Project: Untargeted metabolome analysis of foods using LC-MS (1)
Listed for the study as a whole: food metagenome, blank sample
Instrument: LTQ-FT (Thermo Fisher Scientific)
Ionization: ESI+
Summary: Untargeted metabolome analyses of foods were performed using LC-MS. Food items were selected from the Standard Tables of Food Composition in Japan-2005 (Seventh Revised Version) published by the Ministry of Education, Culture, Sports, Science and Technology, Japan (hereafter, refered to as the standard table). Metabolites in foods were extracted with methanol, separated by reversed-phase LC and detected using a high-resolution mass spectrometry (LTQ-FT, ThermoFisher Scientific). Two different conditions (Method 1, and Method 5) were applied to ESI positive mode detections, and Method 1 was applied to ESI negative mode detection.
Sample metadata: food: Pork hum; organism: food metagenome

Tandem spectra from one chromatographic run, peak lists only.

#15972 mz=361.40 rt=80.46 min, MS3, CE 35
269.32:100 203.15:60 133.18:42 185.02:41 287.29:31 121.01:22 170.99:21 343.10:16 213.20:15 131.04:15

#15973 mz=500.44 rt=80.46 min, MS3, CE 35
441.26:100 305.34:3 162.98:2 181.18:1 317.45:1 158.79:1

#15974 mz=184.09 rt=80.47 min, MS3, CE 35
85.96:100 125.05:42 59.91:20 70.81:6

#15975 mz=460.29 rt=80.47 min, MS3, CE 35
263.22:100 417.21:58 306.41:37 245.36:31 154.96:17 271.27:16 337.28:10 277.30:6 350.71:6 442.55:6

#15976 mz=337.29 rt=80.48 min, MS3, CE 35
319.31:100 263.37:96 163.20:49 245.16:35 108.76:29 122.92:28 135.09:28 147.13:26 209.05:24 189.19:22

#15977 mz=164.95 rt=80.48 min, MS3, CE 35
146.88:100 129.01:21 128.25:5 148.12:2 68.89:2 86.57:1 110.83:1 81.03:1

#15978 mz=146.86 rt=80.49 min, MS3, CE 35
68.95:100 110.90:27 128.89:25 55.01:7 102.88:4

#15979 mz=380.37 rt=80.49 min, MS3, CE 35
334.28:100 282.40:83 264.33:31 362.40:22 265.33:18 259.35:8 208.16:6 108.82:6 187.03:5 247.47:5

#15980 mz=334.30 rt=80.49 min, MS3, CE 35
265.23:100 247.22:66

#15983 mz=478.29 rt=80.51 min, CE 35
460.25:100 337.29:50 417.17:3 263.20:2 245.24:1 306.36:1

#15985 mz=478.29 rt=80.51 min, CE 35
461.22:100 460.24:43 338.38:42 337.33:29 418.14:3 264.45:2 417.20:2 263.12:1

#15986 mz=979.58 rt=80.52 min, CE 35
502.32:100 478.30:34 460.36:12 361.39:12 337.46:10 484.32:9 960.84:9 917.93:7 924.49:6 801.82:6

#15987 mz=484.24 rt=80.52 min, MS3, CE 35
441.30:100 287.39:34 269.36:25 330.50:13 259.38:7 245.39:6 285.15:5 203.00:3 154.92:3 256.93:2

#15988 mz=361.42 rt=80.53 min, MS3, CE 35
269.38:100 203.21:63 213.29:31 185.13:29 201.10:24 131.08:21 287.07:18 132.85:15 128.92:13 149.28:13

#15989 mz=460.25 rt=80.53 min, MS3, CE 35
263.27:100 417.20:74 306.49:40 442.35:17 245.18:15 348.22:6 151.03:5 154.91:5 337.65:4 277.54:4

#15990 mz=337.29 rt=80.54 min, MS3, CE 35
263.19:100 319.48:60 120.95:39 149.22:37 135.03:36 123.10:33 163.13:32 245.26:26 133.06:26 301.35:21

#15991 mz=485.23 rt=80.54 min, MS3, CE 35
442.28:100 288.33:45 441.20:23 287.20:23 331.10:20 270.38:18 269.29:16 330.29:13 404.42:6 302.56:5

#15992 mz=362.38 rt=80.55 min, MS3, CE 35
270.33:100 344.26:39 204.10:32 288.30:25 203.22:22 242.25:21 120.00:20 285.42:18 129.08:16 119.03:15

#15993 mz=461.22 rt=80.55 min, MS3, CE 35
263.13:100 264.29:90 306.43:33 245.88:33 155.00:30 418.15:29 307.34:27 417.20:19 337.68:12 423.92:12

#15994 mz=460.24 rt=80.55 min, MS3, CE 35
263.27:100 306.47:80 417.47:79 400.51:14 194.29:11 245.09:11 388.20:9 293.15:8 179.18:7 442.93:6

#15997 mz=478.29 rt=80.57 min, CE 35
461.25:100 460.23:54 338.40:42 337.38:33 417.25:4 418.25:4 307.36:2 264.31:2 263.34:1

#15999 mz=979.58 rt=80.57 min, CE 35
502.27:100 478.09:51 484.22:17 920.54:12 833.86:10 441.33:10 460.34:9 499.84:9 917.73:9

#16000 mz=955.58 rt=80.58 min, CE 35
478.28:100 460.20:16 337.41:14 925.92:4 937.08:3 928.24:3 894.24:2 562.52:1 435.29:1

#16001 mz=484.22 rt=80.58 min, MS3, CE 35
441.30:100 287.32:51 269.32:30 330.38:24 466.45:5 173.19:4 320.47:4 404.56:3 180.14:3 154.71:3

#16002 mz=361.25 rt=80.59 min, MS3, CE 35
269.23:100 201.16:24 203.16:19 145.16:18 185.13:17 132.90:16 130.87:15 187.27:11 119.04:10 245.33:10

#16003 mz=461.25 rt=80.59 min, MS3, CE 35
264.21:100 246.33:74 418.13:72 263.44:71 306.61:26 338.40:25 307.34:21 443.28:16 161.03:14 154.97:11

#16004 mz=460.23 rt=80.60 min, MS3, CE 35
263.23:100 416.77:34 417.43:30 245.12:29 306.37:25 154.74:14 348.39:9 175.26:6 442.42:6 363.41:5

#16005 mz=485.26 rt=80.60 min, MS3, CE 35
442.31:100 288.30:26 270.32:18 441.21:17 287.40:14 330.34:11 331.45:9 260.20:8 467.52:7 269.28:6

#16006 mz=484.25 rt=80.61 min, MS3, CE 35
441.07:100 287.52:33 405.68:29 203.22:19 232.23:18 330.30:17 154.96:15

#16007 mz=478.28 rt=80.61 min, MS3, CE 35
460.29:100 337.33:59 245.43:7 263.06:7

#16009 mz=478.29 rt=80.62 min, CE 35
461.24:100 338.37:41 460.26:27 337.38:20 418.27:5 264.23:3 417.23:2 307.27:1

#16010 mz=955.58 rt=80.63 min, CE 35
478.23:100 460.34:12 337.45:9 937.13:2

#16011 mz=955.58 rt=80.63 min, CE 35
478.21:100 460.36:12 337.38:12 479.33:4 417.19:1 893.66:1

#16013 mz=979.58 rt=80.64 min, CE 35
502.11:100 484.38:17 478.20:17 460.60:15 417.47:11 643.03:10 361.47:4 918.65:2

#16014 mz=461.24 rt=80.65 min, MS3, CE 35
264.15:100 263.15:99 418.10:59 417.19:52 306.39:47 245.17:44 443.34:26 307.42:14 154.89:13 442.20:12

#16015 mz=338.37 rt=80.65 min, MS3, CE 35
320.38:100 264.34:52 263.32:46 121.02:42 106.02:35 176.30:35 120.06:33 177.11:29 107.06:29 246.22:25

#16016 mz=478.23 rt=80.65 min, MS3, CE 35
460.29:100 337.43:55 417.30:3 198.04:3 263.81:2 420.68:2 245.60:1

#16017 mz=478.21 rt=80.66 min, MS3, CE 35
460.24:100 337.31:56 417.11:6 263.20:4 306.47:2 380.36:2 301.26:2 439.11:2 319.31:2

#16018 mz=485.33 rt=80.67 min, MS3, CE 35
442.30:100 441.40:33 331.29:31 288.39:23 270.20:15 287.30:8 277.13:7 246.26:5 155.12:5 269.31:5

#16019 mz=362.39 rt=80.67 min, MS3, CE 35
201.21:100 270.41:61 288.53:58 170.02:48 165.95:46 129.96:32 147.77:21 133.19:14 212.95:14 186.14:11

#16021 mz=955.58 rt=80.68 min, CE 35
478.15:100 337.35:14 460.36:12 762.18:3 478.81:2 893.54:2

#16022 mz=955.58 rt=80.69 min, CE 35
478.22:100 479.30:20 460.18:13 337.37:13 461.35:4 937.03:3 554.02:2 338.39:2 895.74:2 895.06:2

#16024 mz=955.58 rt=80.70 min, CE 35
479.36:100 480.27:46 478.32:44 462.46:15 337.26:13 896.64:10 338.33:6 461.11:5 939.94:4 722.13:3

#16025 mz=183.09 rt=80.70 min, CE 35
164.94:100 146.96:51 128.95:11 68.93:1

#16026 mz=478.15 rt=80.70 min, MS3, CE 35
460.28:100 337.38:65 263.45:3 287.69:2 306.32:2

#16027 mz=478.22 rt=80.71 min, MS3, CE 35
460.30:100 337.34:72 245.05:13 417.08:8 263.24:4 306.23:3

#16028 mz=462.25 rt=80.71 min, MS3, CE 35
419.18:100 263.22:73 265.23:65 444.36:41 264.34:19 246.21:11 401.45:11 157.00:10 245.36:8 418.19:8

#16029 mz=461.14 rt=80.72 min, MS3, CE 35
264.35:100 418.22:78 307.47:30 348.22:19 306.50:18 246.24:18 417.16:15 263.27:13 155.01:12 432.25:9

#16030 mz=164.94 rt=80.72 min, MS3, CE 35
146.90:100 128.98:21 86.71:2 80.96:1

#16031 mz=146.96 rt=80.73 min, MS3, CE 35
68.87:100 110.99:22 91.09:21 129.07:12 84.97:5

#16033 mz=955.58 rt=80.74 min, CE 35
478.22:100 460.21:16 337.42:7 479.37:4 937.20:1 894.20:1

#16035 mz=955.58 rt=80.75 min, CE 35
479.20:100 478.31:76 480.25:59 462.22:24 337.32:20 460.30:16 461.17:15 338.41:6 784.55:5 834.02:5

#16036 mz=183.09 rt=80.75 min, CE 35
164.92:100 146.92:53 128.91:10 110.90:2

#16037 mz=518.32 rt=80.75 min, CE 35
501.48:100 500.39:65 184.06:21 185.05:4 271.11:1

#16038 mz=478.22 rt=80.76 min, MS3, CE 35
460.20:100 337.38:39 460.93:6 242.90:3 371.52:2 155.01:1 263.12:1

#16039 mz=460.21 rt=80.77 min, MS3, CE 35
207.28:100 291.07:56 263.04:28

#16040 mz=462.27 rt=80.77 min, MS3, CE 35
263.13:100 265.15:90 419.16:58 308.51:51 444.62:45 264.22:43 150.23:41 279.50:40 418.00:23 293.78:16

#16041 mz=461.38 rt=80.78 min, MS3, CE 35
264.34:100 418.05:98 263.20:64 307.19:63 246.13:27 306.42:27 190.30:25 443.41:21 417.11:18 164.01:17

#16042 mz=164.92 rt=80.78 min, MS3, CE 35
146.84:100 128.91:20 82.94:2 111.04:1

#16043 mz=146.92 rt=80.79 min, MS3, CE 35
68.92:100 129.03:48 110.99:30 85.01:7 100.63:6 82.83:3 60.85:2 102.91:1

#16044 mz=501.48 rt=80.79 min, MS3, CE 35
442.35:100 441.29:22 166.91:13 245.12:7 181.04:3 334.49:2 183.95:1

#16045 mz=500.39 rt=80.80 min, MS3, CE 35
441.28:100 442.31:15 243.16:15 317.33:5 247.29:3 289.15:3 181.09:2 166.27:2 291.40:2 145.21:2

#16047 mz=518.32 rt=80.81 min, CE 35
500.37:100 184.05:15

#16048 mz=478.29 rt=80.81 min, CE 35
462.35:100 339.39:41 461.46:36 338.35:16 337.22:13 460.26:8 308.54:2 263.26:2 419.36:2 265.31:2

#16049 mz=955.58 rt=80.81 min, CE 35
480.18:100 479.29:80 478.12:78 338.17:24 460.92:18 337.44:11 897.77:8 461.58:5 480.87:4

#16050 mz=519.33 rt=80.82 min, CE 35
500.35:100 501.37:74 183.99:21 501.98:2 347.47:2 185.15:1 483.54:1

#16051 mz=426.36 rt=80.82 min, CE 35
265.15:100 367.35:95 283.14:54 297.27:33 269.15:30 247.25:30 311.25:29 408.25:27 255.24:21 227.18:20

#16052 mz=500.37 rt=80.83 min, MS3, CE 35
441.40:100 181.03:5 243.33:4 173.21:3 261.20:2 159.06:1 162.80:1 305.31:1

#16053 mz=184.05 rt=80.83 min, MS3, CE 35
85.90:100 124.74:95 59.97:44 166.09:11

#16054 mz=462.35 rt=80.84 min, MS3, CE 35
265.27:100 419.20:90 307.67:73 264.20:68 263.11:67 278.10:45 444.43:39 445.38:31 173.08:30 181.35:26

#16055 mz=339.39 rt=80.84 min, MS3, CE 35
321.38:100 121.11:54 138.44:54 149.04:36 180.23:35 215.24:31 146.77:28 162.06:27 163.07:26 265.45:26

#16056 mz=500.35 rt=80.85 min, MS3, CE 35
441.48:100 442.40:29 275.16:10 222.28:10 180.96:5 163.14:4

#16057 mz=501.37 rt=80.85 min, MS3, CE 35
442.28:100 484.65:19 162.88:18 441.22:10 186.08:9 243.40:7 212.34:7 204.20:7 208.84:5 382.87:5

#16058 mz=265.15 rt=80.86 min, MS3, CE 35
92.99:100 247.23:41 151.41:35

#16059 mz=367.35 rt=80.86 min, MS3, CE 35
297.25:100 156.96:47 251.19:31 264.94:30 311.29:29 283.50:21 269.16:20 276.22:15 255.37:12

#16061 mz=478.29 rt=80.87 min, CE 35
460.23:100 337.36:49 417.24:5 263.14:2 245.33:1 306.23:1

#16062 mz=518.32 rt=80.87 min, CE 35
500.40:100 183.99:15 258.11:2

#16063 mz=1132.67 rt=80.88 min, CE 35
395.36:100 1020.00:47

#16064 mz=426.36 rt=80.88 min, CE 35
367.36:100 265.21:68 247.29:45 283.13:44 297.23:37 311.17:31 241.11:29 269.23:26 163.05:18 209.24:15

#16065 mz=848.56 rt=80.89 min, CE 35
830.45:100 812.37:16 730.35:8 831.15:8 663.48:5 589.87:5 794.53:5 789.66:4 442.15:4 776.87:4

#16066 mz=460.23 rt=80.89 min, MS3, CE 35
263.23:100 417.03:51 306.43:32 245.28:20 442.48:18 399.28:6 277.08:5 289.31:4 222.47:4 150.80:4

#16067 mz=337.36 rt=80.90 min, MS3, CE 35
263.18:100 319.18:67 163.09:57 132.99:52 277.17:47 189.05:40 120.96:40 201.01:39 109.06:38 147.04:38

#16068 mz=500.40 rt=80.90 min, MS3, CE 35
441.36:100 180.94:7 243.36:6 197.07:5 287.23:3 163.03:3 187.15:3 172.91:2 261.37:2 145.06:2

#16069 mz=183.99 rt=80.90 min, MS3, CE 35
86.05:100 125.03:49 60.00:19 165.86:17

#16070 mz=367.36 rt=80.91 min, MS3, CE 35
265.43:100 247.24:70 283.23:60 156.98:27 293.62:24 240.97:19 255.29:18 269.27:14 297.14:9

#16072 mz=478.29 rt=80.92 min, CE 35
460.27:100 337.37:47 417.14:4 263.34:3 245.04:1

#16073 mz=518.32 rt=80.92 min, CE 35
500.48:100 184.05:12

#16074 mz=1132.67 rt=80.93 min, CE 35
894.04:100 820.24:57 1016.62:38 300.25:29 716.55:18

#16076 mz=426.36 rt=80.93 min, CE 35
367.29:100 247.12:48 265.27:44 311.18:38 269.26:36 297.26:36 283.15:30 255.24:22 408.26:16 409.35:12

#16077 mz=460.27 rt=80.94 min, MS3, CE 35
263.26:100 417.15:58 306.41:49 245.15:37 442.32:16 277.22:10 154.99:9 348.30:8 216.92:7 289.39:6

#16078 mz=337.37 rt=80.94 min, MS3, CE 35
263.33:100 319.37:56 123.23:29 161.18:27 165.09:22 135.14:16 245.37:15 109.18:14 171.30:14 175.04:13

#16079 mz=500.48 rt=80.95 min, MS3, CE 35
441.30:100 243.14:19 181.03:14 305.44:4 173.08:3 441.90:3 482.58:3 199.00:2 261.09:2 163.03:2

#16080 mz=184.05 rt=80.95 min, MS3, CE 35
86.07:100 124.90:77 104.07:13

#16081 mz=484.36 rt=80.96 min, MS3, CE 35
441.25:100 287.29:43 269.28:33 342.17:11 330.24:11 198.07:7 484.48:6 245.11:6 173.13:6 227.33:5

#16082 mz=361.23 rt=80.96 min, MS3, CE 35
269.31:100 131.23:28 219.07:20 156.99:20 171.18:19 185.22:19 213.00:17 203.39:16 118.99:14 117.02:13

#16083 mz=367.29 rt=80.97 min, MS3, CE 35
265.29:100 311.41:59 255.03:30 268.97:28 283.12:18 297.27:13 114.22:13 181.04:10 147.47:9 247.30:7

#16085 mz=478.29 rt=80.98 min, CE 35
460.31:100 337.30:44 417.16:5 263.27:2 306.29:1 245.17:1

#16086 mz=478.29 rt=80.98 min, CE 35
461.31:100 460.23:76 338.32:42 337.31:42 417.23:4 418.19:4 263.37:2 264.33:2 380.47:1

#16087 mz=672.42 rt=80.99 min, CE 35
654.48:100 331.16:83 637.34:45 505.36:35 578.16:33 613.49:29 655.34:23 653.40:21 309.06:18 466.33:14

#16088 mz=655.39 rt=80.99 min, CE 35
637.64:100 542.49:31 636.86:29 609.21:29 619.41:27 421.62:21 527.90:19

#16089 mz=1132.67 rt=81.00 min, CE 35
1019.55:100 771.60:29 717.64:19

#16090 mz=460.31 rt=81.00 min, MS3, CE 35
263.15:100 417.30:78 245.34:20 306.46:18 337.46:11 250.80:8 154.98:6 166.91:6 442.38:5 150.78:5

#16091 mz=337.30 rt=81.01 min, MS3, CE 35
189.15:100 319.34:85 121.02:79 123.23:52 147.17:51 160.93:50 175.09:48 191.13:48 134.84:42 207.43:42

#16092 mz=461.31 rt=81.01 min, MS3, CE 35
418.09:100 264.29:77 263.38:54 246.27:51 307.30:31 154.92:20 443.40:20 349.14:14 306.64:13 140.31:11

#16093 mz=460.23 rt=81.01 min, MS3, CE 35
306.27:100 263.13:80 245.30:51 417.14:41 289.51:35 347.45:34 175.20:22 443.52:20 325.62:16 307.64:13

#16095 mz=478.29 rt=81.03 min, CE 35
460.25:100 461.26:91 337.27:57 338.32:45 417.10:6 263.29:4 418.27:3 435.20:1 306.53:1 264.25:1

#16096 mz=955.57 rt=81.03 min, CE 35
478.39:100 460.27:22 786.27:11 756.28:11 933.66:7 337.52:4 790.12:1 937.63:1

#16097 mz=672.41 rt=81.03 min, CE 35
654.82:100 613.53:57 331.28:47 653.80:44 637.37:40 530.73:39 395.41:35 655.56:29 492.15:28 633.45:25

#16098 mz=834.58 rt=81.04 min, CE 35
816.52:100 676.43:87 798.50:71 716.46:59 780.48:12 693.32:6 775.66:5 729.03:4 649.64:3 522.55:2

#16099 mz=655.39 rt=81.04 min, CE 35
637.28:100 636.55:68 517.96:54 455.15:48 498.37:33 524.77:28 580.47:24 193.20:16 502.38:13

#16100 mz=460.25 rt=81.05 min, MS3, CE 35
263.33:100 294.90:55 245.48:39 306.49:37 147.10:32 160.43:23 167.90:20 179.34:15

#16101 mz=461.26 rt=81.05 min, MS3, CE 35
307.40:100 262.96:70 264.35:56 418.33:55 246.17:54 417.51:49 306.50:34 338.59:32 443.11:27 137.31:15

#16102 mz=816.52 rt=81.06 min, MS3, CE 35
798.49:100 275.29:4

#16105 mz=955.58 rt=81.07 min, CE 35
478.29:100 460.26:16 852.12:6 337.25:5 630.28:4 534.49:3 866.65:2 825.35:2

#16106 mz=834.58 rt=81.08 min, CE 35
816.51:100 798.57:58 676.52:49 716.59:38 780.49:18 675.84:7 693.51:5 775.64:3 393.50:3 658.52:2

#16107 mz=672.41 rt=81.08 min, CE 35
654.54:100 331.04:87 313.34:31 637.37:30 639.78:28 640.74:24 492.81:22 611.58:18 614.50:12 355.20:11

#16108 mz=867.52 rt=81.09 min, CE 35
848.91:100 850.60:95 794.39:82 589.49:58 811.64:57 849.87:40 750.84:40 837.13:37 328.06:32 572.89:32

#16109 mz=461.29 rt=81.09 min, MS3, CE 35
418.15:100 264.33:75 245.19:69 443.37:67 246.35:48 338.32:35 307.36:29 333.31:22 263.20:22 417.11:19
